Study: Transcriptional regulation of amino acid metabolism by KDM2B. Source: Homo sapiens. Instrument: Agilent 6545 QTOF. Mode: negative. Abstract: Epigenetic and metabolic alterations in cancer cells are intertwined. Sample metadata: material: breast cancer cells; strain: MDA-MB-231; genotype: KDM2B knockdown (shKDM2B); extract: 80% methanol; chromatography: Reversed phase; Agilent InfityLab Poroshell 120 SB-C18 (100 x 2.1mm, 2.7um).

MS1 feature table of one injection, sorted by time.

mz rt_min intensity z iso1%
407.9546 1.30 1.1e5 - -
867.9739 1.30 1.0e5 - -
511.4511 1.30 8.3e4 - -
250.0207 1.30 8.3e4 - -
260.0886 1.30 7.7e4 - -
365.9379 1.30 7.0e4 - -
500.9732 1.30 6.4e4 - -
441.9338 1.30 5.7e4 - -
570.4096 1.30 5.0e4 - -
153.8674 1.31 2.7e5 - -
201.8013 1.31 2.7e5 - -
155.8644 1.31 2.4e5 - -
135.8934 1.31 2.0e5 - -
281.9558 1.31 1.6e5 - -
412.7390 1.31 1.4e5 - -
519.8300 1.31 1.3e5 - -
193.8145 1.31 1.3e5 - -
530.6994 1.31 1.2e5 - -
344.0752 1.31 1.2e5 - -
245.9790 1.31 1.1e5 - -
339.9153 1.31 1.1e5 - -
330.0499 1.31 9.4e4 - -
305.9352 1.31 8.3e4 - -
541.4295 1.31 6.2e4 - -
115.9192 1.31 5.0e4 - -
569.4098 1.31 4.9e4 - -
624.6369 1.31 4.8e4 - -
164.8349 1.32 2.9e5 - -
283.0784 1.32 1.2e5 - -
759.1258 1.32 8.1e4 - -
278.9610 1.32 7.0e4 - -
509.4301 1.32 6.9e4 - -
925.9346 1.32 5.4e4 - -
424.0168 1.32 5.1e4 - -
376.0185 1.32 5.1e4 - -
522.6492 1.32 4.7e4 - -
520.6518 1.32 4.6e4 - -
439.7198 1.32 4.4e4 - -
401.7714 1.32 4.4e4 - -
213.0099 1.33 3.5e5 - -
160.0604 1.33 3.0e5 - -
149.0443 1.33 1.9e5 - -
242.9842 1.33 1.9e5 - -
116.9271 1.33 1.8e5 - -
350.7856 1.33 1.4e5 - -
522.9535 1.33 9.5e4 - -
209.0234 1.33 6.9e4 - -
290.9694 1.33 6.3e4 - -
157.8616 1.33 3.9e4 - -
234.9922 1.34 1.8e5 - -
568.3882 1.34 1.1e5 - -
510.4290 1.34 1.0e5 - -
460.9547 1.34 9.1e4 - -
178.0361 1.34 8.7e4 - -
562.6371 1.34 8.6e4 - -
526.6591 1.34 8.5e4 - -
566.3674 1.34 8.1e4 - -
865.9291 1.34 7.9e4 - -
294.9485 1.34 6.7e4 - -
236.9890 1.34 6.6e4 - -
205.0347 1.34 5.4e4 - -
479.4283 1.34 4.9e4 - -
578.3561 1.34 4.9e4 - -
172.8295 1.34 4.8e4 - -
480.9304 1.34 4.1e4 - -
476.8880 1.34 3.8e4 - -
516.6099 1.34 3.7e4 - -
499.6760 1.34 3.5e4 - -
384.7179 1.36 2.7e5 - -
360.9712 1.36 2.1e5 - -
425.0813 1.36 2.0e5 - -
805.9756 1.36 1.7e5 - -
274.1047 1.36 1.7e5 - -
587.0300 1.36 1.7e5 - -
442.6773 1.36 1.6e5 - -
444.6739 1.36 1.6e5 - -
801.9328 1.36 1.6e5 1 36
424.9774 1.36 1.4e5 - -
205.8390 1.36 1.4e5 - -
502.6336 1.36 1.4e5 - -
500.6357 1.36 1.1e5 - -
704.0516 1.36 1.1e5 - -
482.9352 1.36 9.9e4 - -
114.0546 1.36 9.0e4 - -
863.9316 1.36 8.9e4 - -
560.5918 1.36 8.8e4 - -
528.6566 1.36 8.7e4 - -
508.4086 1.36 8.6e4 - -
538.3868 1.36 8.6e4 2 57
537.3870 1.36 8.3e4 - -
148.0061 1.36 8.2e4 - -
338.7856 1.36 8.1e4 - -
861.8869 1.36 8.0e4 - -
447.0629 1.36 7.8e4 - -
131.0337 1.36 7.7e4 - -
656.0751 1.36 7.6e4 - -
208.0279 1.36 7.3e4 - -
536.3661 1.36 6.7e4 - -
807.9705 1.36 6.6e4 - -
470.9822 1.36 6.3e4 - -
544.9364 1.36 6.2e4 - -
558.5940 1.36 6.1e4 - -
644.9892 1.36 5.9e4 - -
644.0306 1.36 5.5e4 - -
535.3660 1.36 5.5e4 - -
287.0523 1.36 5.4e4 - -
226.9489 1.36 5.3e4 - -
598.3655 1.36 5.2e4 - -
586.6157 1.36 5.2e4 - -
440.6798 1.36 5.1e4 - -
644.5747 1.36 5.0e4 - -
597.3663 1.36 4.7e4 - -
467.0337 1.36 4.4e4 - -
308.9779 1.36 4.1e4 - -
584.6173 1.36 4.1e4 - -
919.8498 1.36 3.9e4 - -
607.5433 1.36 3.9e4 - -
549.3763 1.36 3.8e4 - -
596.3447 1.36 3.5e4 - -
548.3782 1.36 3.5e4 - -
657.0373 1.37 9.5e4 1 60
418.9293 1.37 8.8e4 - -
539.4099 1.37 8.0e4 - -
577.3573 1.37 7.5e4 - -
380.0159 1.37 7.5e4 - -
717.0165 1.37 7.5e4 - -
567.3661 1.37 7.4e4 - -
409.0762 1.37 6.8e4 - -
506.3871 1.37 6.4e4 - -
859.8933 1.37 6.3e4 - -
701.9892 1.37 5.7e4 - -
540.8949 1.37 5.3e4 - -
604.0587 1.37 5.2e4 - -
478.4310 1.37 5.0e4 - -
607.3368 1.37 4.9e4 - -
715.9944 1.37 4.6e4 - -
677.0471 1.37 4.3e4 - -
638.0649 1.37 4.0e4 - -
923.8879 1.37 3.9e4 - -
209.8333 1.37 3.5e4 - -
278.8297 1.38 2.5e5 - -
276.8319 1.38 1.7e5 - -
140.9116 1.38 1.6e5 - -
280.8266 1.38 1.2e5 - -
207.8360 1.38 1.2e5 - -
405.0333 1.38 1.1e5 - -
407.0313 1.38 6.5e4 - -
261.0728 1.39 2.0e5 - -
418.1126 1.39 2.0e5 - -
357.1046 1.39 9.8e4 - -
201.0528 1.39 8.9e4 - -
230.8993 1.39 8.2e4 - -
628.5574 1.39 7.9e4 - -
707.9961 1.39 7.4e4 - -
306.9186 1.39 4.0e4 - -
162.0397 1.40 1.6e5 - -
162.9770 1.40 1.4e5 - -
578.0141 1.40 1.3e5 - -
596.9895 1.40 1.1e5 - -
589.0045 1.40 7.6e4 - -
539.1389 1.40 7.3e4 - -
742.2194 1.40 7.2e4 - -
696.0451 1.40 6.9e4 - -
126.9791 1.40 6.4e4 - -
655.0686 1.40 5.2e4 - -
379.0833 1.40 4.0e4 - -
654.0962 1.40 3.5e4 - -
515.9911 1.41 3.6e5 1 18
538.0313 1.41 3.1e5 - -
380.0039 1.41 2.9e5 - -
918.9992 1.41 2.7e5 - -
192.0328 1.41 2.5e5 - -
623.8780 1.41 2.2e5 - -
580.1662 1.41 2.2e5 1 27
573.9509 1.41 2.1e5 - -
567.0105 1.41 2.0e5 - -
621.8810 1.41 1.9e5 - -
233.0777 1.41 1.7e5 - -
243.0273 1.41 1.6e5 - -
158.0132 1.41 1.5e5 - -
386.0167 1.41 1.3e5 - -
247.0934 1.41 1.3e5 - -
420.0227 1.41 1.1e5 - -
290.0883 1.41 1.1e5 - -
326.0653 1.41 1.1e5 - -
219.0311 1.41 1.0e5 - -
381.9996 1.41 9.9e4 - -
476.0241 1.41 9.7e4 - -
299.0373 1.41 9.4e4 - -
580.0489 1.41 9.2e4 - -
456.0756 1.41 8.9e4 - -
609.0835 1.41 8.4e4 - -
437.9624 1.41 8.2e4 - -
681.8353 1.41 7.7e4 - -
762.5367 1.41 7.6e4 - -
188.0239 1.41 7.4e4 - -
616.0237 1.41 7.1e4 - -
601.0077 1.41 6.6e4 - -
685.8770 1.41 6.6e4 - -
318.0942 1.41 6.5e4 - -
